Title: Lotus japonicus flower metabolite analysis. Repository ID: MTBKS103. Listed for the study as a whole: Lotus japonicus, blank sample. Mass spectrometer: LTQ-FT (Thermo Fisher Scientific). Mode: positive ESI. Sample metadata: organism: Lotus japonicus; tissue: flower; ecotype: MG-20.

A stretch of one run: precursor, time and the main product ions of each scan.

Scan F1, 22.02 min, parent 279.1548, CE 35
[145.080,18]; [162.907,46]
[180.110,81]; [181.116,6]
[234.758,13]; [262.072,100]
[263.206,11]

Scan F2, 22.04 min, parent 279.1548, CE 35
[145.043,22]; [163.020,34]
[180.067,79]; [181.069,3]
[234.753,13]; [262.105,100]
[263.220,7]

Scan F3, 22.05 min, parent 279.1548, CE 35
[126.974,5]; [145.011,18]
[162.871,42]; [180.099,79]
[181.140,3]; [234.929,12]
[261.238,7]; [262.112,100]
[263.187,9]

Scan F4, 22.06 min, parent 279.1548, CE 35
[85.041,4]; [145.126,21]
[162.938,46]; [180.103,86]
[181.111,5]; [234.817,13]
[262.061,100]; [263.117,14]

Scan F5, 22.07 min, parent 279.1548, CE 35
[85.109,3]; [127.171,4]
[145.015,22]; [162.925,47]
[164.004,5]; [180.146,89]
[181.180,3]; [234.834,18]
[262.224,100]; [263.163,11]

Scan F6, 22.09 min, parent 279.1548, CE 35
[145.069,23]; [162.900,42]
[180.163,96]; [181.143,7]
[234.808,15]; [262.110,100]
[263.058,9]

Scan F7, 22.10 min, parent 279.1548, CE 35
[144.960,16]; [162.961,38]
[180.077,83]; [181.122,4]
[234.840,16]; [262.107,100]
[263.143,9]

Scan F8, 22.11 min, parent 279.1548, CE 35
[144.979,17]; [163.020,37]
[180.062,77]; [181.190,3]
[234.782,14]; [262.070,100]
[263.155,8]

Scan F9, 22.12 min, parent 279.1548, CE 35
[127.007,4]; [145.044,23]
[162.960,37]; [163.995,3]
[180.130,90]; [181.149,4]
[234.885,15]; [262.111,100]
[263.098,10]

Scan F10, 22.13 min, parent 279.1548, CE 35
[145.047,18]; [162.954,36]
[180.051,74]; [234.819,15]
[262.077,100]; [263.124,10]

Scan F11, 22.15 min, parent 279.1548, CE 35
[145.038,18]; [162.952,35]
[180.056,76]; [181.033,5]
[234.979,12]; [262.058,100]
[263.125,11]

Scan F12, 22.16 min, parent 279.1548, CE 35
[145.124,16]; [163.025,29]
[180.060,80]; [181.199,4]
[234.821,14]; [262.087,100]
[263.184,11]

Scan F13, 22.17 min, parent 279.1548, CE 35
[144.995,16]; [163.013,30]
[180.137,56]; [181.173,4]
[234.797,15]; [262.138,100]
[263.258,6]

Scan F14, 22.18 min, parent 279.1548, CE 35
[127.148,4]; [144.969,16]
[162.867,44]; [164.004,3]
[180.003,76]; [181.128,5]
[234.867,12]; [262.083,100]
[263.085,9]

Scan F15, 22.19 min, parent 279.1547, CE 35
[145.008,16]; [162.980,35]
[180.104,74]; [234.803,12]
[261.304,11]; [262.174,100]
[263.139,8]

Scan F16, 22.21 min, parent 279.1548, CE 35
[145.099,18]; [163.023,31]
[180.083,72]; [181.185,3]
[234.868,12]; [262.085,100]
[263.176,8]

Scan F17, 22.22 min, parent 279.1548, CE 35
[145.049,17]; [162.893,38]
[180.032,69]; [181.085,4]
[234.738,15]; [262.072,100]
[263.169,9]

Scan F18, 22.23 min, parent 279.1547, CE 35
[145.090,18]; [162.926,42]
[180.057,78]; [181.173,4]
[234.896,13]; [261.125,6]
[262.122,100]; [263.230,10]

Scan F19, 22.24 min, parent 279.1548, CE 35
[127.136,4]; [145.014,19]
[163.129,38]; [180.001,91]
[181.151,5]; [234.782,17]
[262.214,100]; [263.214,10]

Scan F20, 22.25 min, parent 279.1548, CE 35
[127.111,3]; [145.027,17]
[162.889,43]; [180.043,82]
[181.102,4]; [234.892,13]
[261.998,100]; [263.218,11]

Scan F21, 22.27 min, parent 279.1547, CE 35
[127.043,4]; [145.083,22]
[162.899,46]; [180.164,87]
[181.109,4]; [234.877,13]
[262.160,100]; [263.161,9]

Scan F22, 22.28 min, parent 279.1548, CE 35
[126.984,3]; [145.074,20]
[162.940,42]; [180.081,92]
[181.204,3]; [234.887,15]
[262.166,100]; [263.246,9]

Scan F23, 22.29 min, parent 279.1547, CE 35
[145.078,15]; [162.981,34]
[180.096,79]; [181.145,4]
[234.826,15]; [262.026,100]
[263.190,9]

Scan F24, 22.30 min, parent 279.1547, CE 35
[145.095,16]; [162.874,41]
[180.167,81]; [181.152,3]
[234.824,15]; [262.054,100]
[263.138,10]

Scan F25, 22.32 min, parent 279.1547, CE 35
[145.163,17]; [162.946,34]
[180.156,78]; [234.990,10]
[262.034,100]; [263.103,10]

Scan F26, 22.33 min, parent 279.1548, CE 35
[145.027,24]; [162.929,44]
[180.132,91]; [181.167,4]
[235.027,14]; [262.197,100]
[263.131,8]

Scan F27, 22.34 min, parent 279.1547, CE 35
[144.985,21]; [162.915,39]
[180.019,74]; [181.128,5]
[234.795,14]; [261.193,7]
[262.139,100]; [263.210,10]

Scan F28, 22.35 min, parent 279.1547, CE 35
[127.041,3]; [144.963,24]
[162.923,49]; [180.005,98]
[181.076,3]; [234.811,14]
[262.165,100]; [263.239,8]

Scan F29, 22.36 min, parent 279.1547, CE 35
[145.103,15]; [162.905,40]
[180.147,82]; [181.165,4]
[234.777,14]; [261.161,5]
[262.121,100]; [263.176,7]

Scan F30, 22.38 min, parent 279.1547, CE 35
[145.009,21]; [162.883,42]
[180.125,76]; [181.084,5]
[234.784,15]; [262.115,100]
[263.138,9]

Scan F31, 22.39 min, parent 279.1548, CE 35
[144.964,19]; [162.946,43]
[180.079,83]; [181.129,4]
[234.738,16]; [261.316,10]
[262.170,100]; [263.140,8]

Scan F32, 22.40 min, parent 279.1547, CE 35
[145.156,20]; [162.860,40]
[180.056,89]; [181.167,4]
[234.759,16]; [261.224,11]
[262.089,100]; [263.090,12]

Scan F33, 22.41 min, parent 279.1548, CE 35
[145.012,16]; [162.969,35]
[180.040,74]; [181.121,4]
[234.780,17]; [262.069,100]
[263.149,11]

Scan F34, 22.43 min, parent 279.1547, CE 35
[127.075,3]; [144.991,16]
[162.918,37]; [180.172,76]
[181.179,4]; [234.848,13]
[262.084,100]; [263.098,9]

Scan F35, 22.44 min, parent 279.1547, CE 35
[145.077,19]; [162.944,44]
[180.072,100]; [181.159,3]
[234.798,15]; [262.186,100]
[263.275,9]

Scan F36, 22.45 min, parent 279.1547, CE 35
[144.991,17]; [162.982,38]
[180.007,74]; [234.768,13]
[262.075,100]; [263.189,8]

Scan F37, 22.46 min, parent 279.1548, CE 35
[145.009,19]; [162.896,38]
[180.088,79]; [181.159,4]
[234.798,15]; [261.989,100]
[263.075,9]

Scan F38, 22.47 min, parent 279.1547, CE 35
[85.112,3]; [144.973,18]
[162.997,40]; [180.040,86]
[181.178,4]; [234.795,16]
[262.156,100]; [263.210,12]

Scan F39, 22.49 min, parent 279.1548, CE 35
[145.022,19]; [162.922,35]
[180.037,74]; [181.218,4]
[234.814,14]; [262.088,100]
[263.179,10]

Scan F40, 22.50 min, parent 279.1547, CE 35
[145.134,14]; [162.996,34]
[180.058,75]; [181.149,5]
[234.737,15]; [262.041,100]
[263.222,9]

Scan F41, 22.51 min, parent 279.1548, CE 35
[145.086,18]; [162.839,38]
[180.086,70]; [234.843,14]
[261.998,100]; [263.132,8]

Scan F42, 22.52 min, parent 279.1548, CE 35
[85.084,4]; [127.147,4]
[145.083,21]; [162.979,36]
[180.063,87]; [181.154,4]
[234.893,15]; [261.237,9]
[262.099,100]; [263.086,9]

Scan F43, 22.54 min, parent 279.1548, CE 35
[145.086,21]; [162.879,43]
[180.073,100]; [181.182,5]
[234.933,15]; [262.157,96]
[263.240,10]

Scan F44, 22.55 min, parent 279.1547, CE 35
[85.110,3]; [127.143,4]
[145.034,21]; [162.969,39]
[180.084,81]; [234.250,4]
[234.858,13]; [262.172,100]
[263.240,8]

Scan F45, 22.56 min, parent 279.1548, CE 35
[145.064,18]; [163.012,39]
[180.049,94]; [181.106,5]
[234.812,17]; [262.105,100]
[263.087,11]

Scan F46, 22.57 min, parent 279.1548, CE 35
[145.033,20]; [162.945,37]
[180.153,86]; [181.161,3]
[234.920,15]; [261.329,10]
[262.147,100]; [263.087,10]

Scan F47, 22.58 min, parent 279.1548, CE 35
[145.080,20]; [162.883,43]
[180.082,75]; [181.187,5]
[234.205,3]; [234.892,14]
[261.217,8]; [262.119,100]
[263.140,10]

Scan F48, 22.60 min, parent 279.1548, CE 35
[145.137,15]; [162.870,39]
[180.135,72]; [181.166,4]
[234.776,12]; [261.997,100]
[263.159,9]

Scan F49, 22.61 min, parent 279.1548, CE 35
[127.138,3]; [145.082,18]
[162.916,44]; [180.037,83]
[234.823,16]; [261.315,13]
[262.120,100]; [263.132,10]

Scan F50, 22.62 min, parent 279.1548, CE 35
[127.073,3]; [145.091,17]
[163.097,43]; [179.985,84]
[181.130,4]; [234.744,13]
[261.209,11]; [262.120,100]
[263.118,11]

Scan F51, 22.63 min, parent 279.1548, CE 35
[145.036,18]; [162.885,41]
[180.090,81]; [234.826,13]
[262.060,100]; [263.223,10]

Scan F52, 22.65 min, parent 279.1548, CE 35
[127.143,4]; [145.095,19]
[162.918,39]; [180.089,79]
[181.227,4]; [234.818,13]
[262.057,100]; [263.148,7]

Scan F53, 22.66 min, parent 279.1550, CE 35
[144.988,19]; [162.976,45]
[180.011,80]; [181.134,3]
[234.819,14]; [262.101,100]
[263.102,11]

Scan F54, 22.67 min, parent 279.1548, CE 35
[145.023,17]; [162.938,43]
[180.030,88]; [181.141,3]
[234.733,17]; [262.137,100]
[263.216,11]

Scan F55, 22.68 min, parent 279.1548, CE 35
[98.126,3]; [145.000,16]
[162.881,40]; [180.147,74]
[181.178,4]; [234.864,14]
[261.994,100]; [263.065,9]

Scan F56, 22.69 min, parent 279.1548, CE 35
[98.121,4]; [127.068,6]
[144.994,21]; [162.912,45]
[180.069,94]; [181.176,5]
[234.971,14]; [261.313,12]
[262.135,100]; [263.200,12]

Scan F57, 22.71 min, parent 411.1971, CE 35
[232.182,5]; [294.996,46]
[394.094,100]; [395.160,4]

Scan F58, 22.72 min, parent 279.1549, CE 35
[144.991,21]; [162.867,46]
[163.975,3]; [180.094,88]
[181.177,4]; [234.865,17]
[261.218,12]; [262.116,100]
[263.104,8]

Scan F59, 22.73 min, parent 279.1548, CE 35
[127.097,3]; [145.056,19]
[163.023,33]; [180.018,82]
[181.059,4]; [234.835,12]
[261.225,8]; [262.152,100]
[263.230,9]

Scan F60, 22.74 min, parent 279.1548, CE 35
[98.090,3]; [145.109,17]
[163.021,39]; [180.100,81]
[181.095,4]; [234.807,14]
[261.311,12]; [262.124,100]
[263.155,7]
